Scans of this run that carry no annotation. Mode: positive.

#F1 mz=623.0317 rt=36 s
        Mass    intensity
-------------------------
    331.9568           19
    393.9683           18
    413.9773           14
    415.9768           13
    455.9869           22
    475.9918           23
    477.9881           33
    540.0038          100
    558.0160           38
    623.0287           78

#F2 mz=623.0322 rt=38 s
        Mass    intensity
-------------------------
    245.9400           15
    331.9587           15
    393.9702           20
    415.9756           16
    455.9857           17
    475.9943           18
    477.9895           41
    540.0045          100
    558.0174           29
    623.0325           76

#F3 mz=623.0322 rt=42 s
        Mass    intensity
-------------------------
    331.9548           24
    393.9731           21
    413.9777           15
    415.9738           16
    455.9865           22
    475.9923           22
    477.9876           36
    540.0051          100
    558.0135           32
    623.0306           81

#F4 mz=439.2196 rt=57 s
        Mass    intensity
-------------------------
     93.0677           16
    147.0455           71
    217.1305           16
    235.1497           15
    260.1411           39
    277.1682           75
    278.1414          100
    279.1434           21
    319.1766           18
    439.2163           84

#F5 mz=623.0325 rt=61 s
        Mass    intensity
-------------------------
    289.9477           12
    331.9544           14
    393.9726           24
    413.9772           17
    455.9898           20
    475.9933           21
    477.9910           34
    540.0065          100
    558.0183           22
    623.0297           62

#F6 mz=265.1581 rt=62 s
        Mass    intensity
-------------------------
    117.0349           44
    121.0288            8
    145.0291          100
    146.0322            5
    149.0598           19
    177.0571           38
    178.0583            4

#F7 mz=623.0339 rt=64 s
        Mass    intensity
-------------------------
    331.9567           18
    393.9703           26
    413.9805           15
    415.9768           13
    455.9885           21
    475.9947           27
    477.9893           47
    540.0066          100
    558.0177           37
    623.0339          100

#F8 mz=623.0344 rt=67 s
        Mass    intensity
-------------------------
    331.9535           20
    393.9709           21
    413.9774           20
    415.9722           12
    455.9875           19
    475.9935           29
    477.9868           40
    540.0036          100
    558.0182           28
    623.0295           84

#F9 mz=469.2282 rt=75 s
        Mass    intensity
-------------------------
    177.0554           43
    178.0590           26
    248.1329           20
    290.1508           15
    307.1793           49
    308.1520          100
    309.1549           16
    349.1870           15
    467.2128           44
    469.2271           65

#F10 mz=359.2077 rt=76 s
        Mass    intensity
-------------------------
    123.0464           11
    125.0210            9
    140.0467          100
    141.0710            8
    145.0325            7
    155.0722           13
    160.0467            7
    177.0621           10
    199.0568           12
    278.1386           10

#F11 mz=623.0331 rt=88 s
        Mass    intensity
-------------------------
    269.9393           15
    331.9565           16
    393.9735           22
    413.9797           15
    455.9894           17
    475.9930           18
    477.9882           31
    540.0052          100
    558.0168           33
    623.0312           81

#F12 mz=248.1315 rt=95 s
        Mass    intensity
-------------------------
     91.0529           26
     93.0686           41
     94.0740            2
    110.0965           19
    111.1020            2
    121.0289           55
    122.0322            4
    248.1289          100

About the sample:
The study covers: Solanum lycopersicum, Capsicum annuum, Solanum umbelliferum
Instrument: micrOTOF-Q II
Sample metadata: material: stem; extract: ethyl acetate:methanol:water 2:2:1
Title: 3D Nightshades MTQ
